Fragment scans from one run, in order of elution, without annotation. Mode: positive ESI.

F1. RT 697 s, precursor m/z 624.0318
m/e abundance
624.030 3
622.029 100
558.017 5
540.006 15
477.988 8
393.969 4

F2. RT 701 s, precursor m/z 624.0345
m/e abundance
624.032 3
622.028 100
558.017 5
540.007 16
477.990 4
475.994 3
393.971 6

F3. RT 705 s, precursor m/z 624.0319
m/e abundance
624.030 3
622.029 100
558.016 4
540.007 13
477.988 6
475.992 5
413.979 4
393.973 4

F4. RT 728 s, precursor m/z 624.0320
m/e abundance
624.032 3
622.030 100
558.013 6
540.006 13
477.989 5
475.994 3

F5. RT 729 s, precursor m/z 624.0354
m/e abundance
622.029 100
558.016 6
540.005 15
477.989 5
475.990 4
413.977 3
393.970 5

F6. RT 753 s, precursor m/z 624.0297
m/e abundance
622.028 100
558.014 5
540.006 16
477.988 7
475.992 4
455.985 3
393.972 4

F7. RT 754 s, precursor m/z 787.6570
m/e abundance
779.056 9
729.938 8
701.934 9
680.902 8
647.514 8
626.468 8
606.557 15
605.552 50
604.544 12
598.966 8
472.789 9
465.001 9
436.030 8
360.754 8
355.290 8
349.279 8
341.303 11
339.782 8
337.266 11
306.270 11
303.212 8
285.809 8
186.082 10
185.079 8
184.073 100
168.043 10
149.126 8
124.122 8

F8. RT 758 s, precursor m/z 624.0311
m/e abundance
622.028 100
558.013 6
540.005 14
477.988 7
475.993 3
455.987 4

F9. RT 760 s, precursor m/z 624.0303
m/e abundance
622.029 100
558.013 7
540.003 10
477.992 5
475.992 4
455.987 4
393.969 3

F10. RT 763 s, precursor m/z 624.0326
m/e abundance
624.035 3
622.029 100
558.014 5
540.005 12
477.988 5
475.995 4
413.976 4
393.970 4

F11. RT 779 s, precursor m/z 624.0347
m/e abundance
624.032 5
622.030 100
558.018 5
540.006 15
477.989 6
475.993 4
455.986 3
393.971 3

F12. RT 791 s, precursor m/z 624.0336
m/e abundance
624.032 3
622.029 100
558.015 5
540.005 14
477.988 5
475.993 3
455.988 4
413.979 3
393.969 3

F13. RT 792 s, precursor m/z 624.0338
m/e abundance
624.034 3
622.028 100
558.017 3
540.006 11
477.991 5

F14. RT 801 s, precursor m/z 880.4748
m/e abundance
880.471 54
878.488 7
803.396 6
795.551 7
681.926 8
625.507 6
612.452 6
576.526 6
542.313 7
518.317 6
513.218 6
483.275 6
479.332 10
469.128 7
419.252 6
324.015 7
323.988 6
308.975 8
306.980 14
305.979 100
303.990 12
289.985 8
288.974 6
262.825 6
246.910 15
206.055 6
102.094 6
101.081 6

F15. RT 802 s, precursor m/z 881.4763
m/e abundance
881.481 22
877.838 6
778.545 6
719.459 7
681.547 6
671.902 8
668.583 5
660.891 7
612.470 7
520.331 5
503.115 7
502.317 6
469.997 5
326.923 7
307.977 5
306.984 29
305.980 100
303.984 8
293.992 6
282.839 6
278.966 5
246.959 5
246.901 8
177.157 6
163.002 5
146.916 5
104.103 9
102.086 6

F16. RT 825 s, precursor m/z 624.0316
m/e abundance
624.033 3
622.029 100
558.014 4
540.004 16
477.987 5
475.994 4
455.985 3
393.972 4

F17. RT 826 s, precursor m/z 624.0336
m/e abundance
624.034 3
622.029 100
558.015 5
540.004 14
477.988 6
475.991 3
413.977 3
393.969 4

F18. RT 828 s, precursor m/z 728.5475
m/e abundance
562.490 14
560.498 24
495.533 10
472.707 11
411.384 11
393.297 11
353.802 10
340.290 27
339.289 56
337.270 100
308.292 13
307.292 15
305.277 14
294.315 17
292.302 12
266.263 10
265.253 20
263.255 11
191.184 11
184.076 40
175.145 13
150.134 10
135.117 19
133.107 11
120.967 19
120.086 10
108.088 10
96.090 10

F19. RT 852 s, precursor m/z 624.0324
m/e abundance
624.034 3
622.029 100
558.012 3
540.005 14
477.989 6

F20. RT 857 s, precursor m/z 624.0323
m/e abundance
622.028 100
558.015 6
540.005 13
477.987 5

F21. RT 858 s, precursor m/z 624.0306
m/e abundance
624.032 4
622.029 100
558.016 5
540.006 13
477.987 5

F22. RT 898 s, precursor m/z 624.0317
m/e abundance
624.034 5
622.029 100
558.017 3
540.005 15
477.985 6
393.977 4

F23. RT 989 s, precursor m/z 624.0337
m/e abundance
622.029 100
558.019 5
540.005 13
477.989 6
393.970 3

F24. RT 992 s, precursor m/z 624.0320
m/e abundance
622.029 100
558.016 4
540.003 12
477.989 5
475.988 3

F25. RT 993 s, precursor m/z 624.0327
m/e abundance
622.029 100
558.014 4
540.006 13
477.989 5

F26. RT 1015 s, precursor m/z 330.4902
m/e abundance
282.885 8
281.888 8
265.874 8
264.874 20
254.882 10
247.864 8
246.862 60
236.876 19
226.889 16
220.886 8
219.872 14
218.863 31
209.878 14
208.882 73
206.876 9
204.875 12
202.871 27
201.867 25
200.866 34
190.873 81
189.877 14
180.882 24
179.883 8
174.860 9
172.861 100
161.865 8
144.865 11
128.870 17

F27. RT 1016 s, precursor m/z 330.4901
m/e abundance
282.879 11
266.872 17
264.872 44
247.914 10
247.866 17
246.862 55
236.878 21
234.838 9
228.870 11
226.894 31
218.866 33
209.880 11
208.883 31
207.835 9
205.866 17
203.874 17
202.868 38
201.863 18
200.865 28
192.868 11
191.875 27
190.871 100
189.037 10
185.863 9
173.862 22
172.861 73
171.865 11
156.870 20

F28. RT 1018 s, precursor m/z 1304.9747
m/e abundance
1304.978 10
1230.117 8
1150.836 7
1124.482 7
964.350 6
815.671 7
776.035 7
757.935 7
713.966 10
711.953 27
704.054 6
703.952 34
702.979 15
702.088 8
701.962 100
685.946 17
685.213 7
684.995 6
684.932 10
683.950 14
681.971 6
681.545 6
678.447 7
622.011 11
620.132 6
540.015 9
188.884 6
124.865 8

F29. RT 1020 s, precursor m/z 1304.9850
m/e abundance
1282.086 5
1215.128 7
1116.348 7
1052.468 8
942.785 6
918.922 6
868.926 5
716.077 5
713.958 13
711.956 14
705.000 9
704.951 8
703.958 36
702.966 23
702.840 6
701.958 100
685.943 14
684.940 10
683.942 14
681.966 8
681.928 9
666.618 7
661.974 6
622.028 9
605.945 5
574.043 6
410.273 5
241.077 7

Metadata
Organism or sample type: Homo sapiens
Instrument: maXis
Study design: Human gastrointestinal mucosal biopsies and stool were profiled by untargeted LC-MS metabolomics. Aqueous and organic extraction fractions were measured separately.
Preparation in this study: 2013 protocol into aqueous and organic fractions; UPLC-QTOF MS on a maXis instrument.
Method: aqueous extract, maXis
Material: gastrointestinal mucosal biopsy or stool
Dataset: Human dataset
Accession: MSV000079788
